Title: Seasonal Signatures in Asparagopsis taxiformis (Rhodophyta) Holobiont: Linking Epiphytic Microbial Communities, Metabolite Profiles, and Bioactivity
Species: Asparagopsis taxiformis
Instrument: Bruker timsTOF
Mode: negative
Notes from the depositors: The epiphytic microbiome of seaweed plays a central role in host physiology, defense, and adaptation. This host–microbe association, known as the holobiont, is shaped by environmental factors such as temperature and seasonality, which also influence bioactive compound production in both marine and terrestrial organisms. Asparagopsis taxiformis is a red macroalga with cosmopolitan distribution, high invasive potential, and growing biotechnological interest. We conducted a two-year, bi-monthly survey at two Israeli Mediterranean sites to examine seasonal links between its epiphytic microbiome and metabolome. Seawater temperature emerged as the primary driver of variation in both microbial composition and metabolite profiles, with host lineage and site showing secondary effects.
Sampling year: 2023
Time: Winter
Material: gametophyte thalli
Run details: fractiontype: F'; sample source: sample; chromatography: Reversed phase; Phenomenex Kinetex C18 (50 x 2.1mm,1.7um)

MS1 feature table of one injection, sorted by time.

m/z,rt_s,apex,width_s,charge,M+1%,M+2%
120.9097,193,1.4e3,5,-,-,-
288.8879,195,1.1e3,8,-,-,-
302.6829,200,1.2e3,8,-,-,-
204.9138,208,1.4e3,9,-,-,-
446.6734,209,1.3e3,12,-,-,-
294.9041,221,1.2e3,10,-,-,-
539.6307,224,1.6e3,23,-,-,-
252.7519,225,1.3e3,14,-,-,-
525.6161,227,2.1e3,33,-,-,-
140.9194,227,1.8e3,67,-,-,-
523.6178,227,1.2e3,14,-,-,-
292.8463,228,1.5e3,12,-,-,-
445.6896,229,1.3e3,13,-,-,-
304.6808,229,1.3e3,14,-,-,-
529.6117,229,1.3e3,8,-,-,-
527.6139,230,2.7e3,34,-,-,-
547.6225,231,6.2e3,35,-,-,-
294.8436,232,1.8e3,16,-,-,-
394.8513,232,1.4e3,41,-,-,-
468.7792,232,1.2e3,12,-,-,-
549.6208,233,1.7e3,18,-,-,-
541.6284,235,7.4e3,32,-,-,-
593.6106,235,2.2e3,43,-,-,-
466.7811,236,1.4e3,47,-,-,-
270.8617,237,1.5e3,16,-,-,-
589.6149,238,2.3e3,45,-,-,-
274.8578,239,1.6e3,20,-,-,-
372.8230,239,1.4e3,16,-,-,-
591.6124,241,3.6e3,32,-,-,-
931.3705,242,1.7e3,26,-,-,-
927.3781,243,1.2e3,7,-,-,-
272.8595,245,2.7e3,27,-,-,-
929.3744,246,1.6e3,25,-,-,-
140.9194,247,1.3e3,14,-,-,-
278.8078,248,3.9e3,22,-,-,-
376.6866,248,1.7e3,38,-,-,-
468.7799,248,1.2e3,16,-,-,-
372.6906,250,1.7e3,44,-,-,-
414.7510,252,2.3e3,50,-,-,-
396.7404,253,1.8e3,31,-,-,-
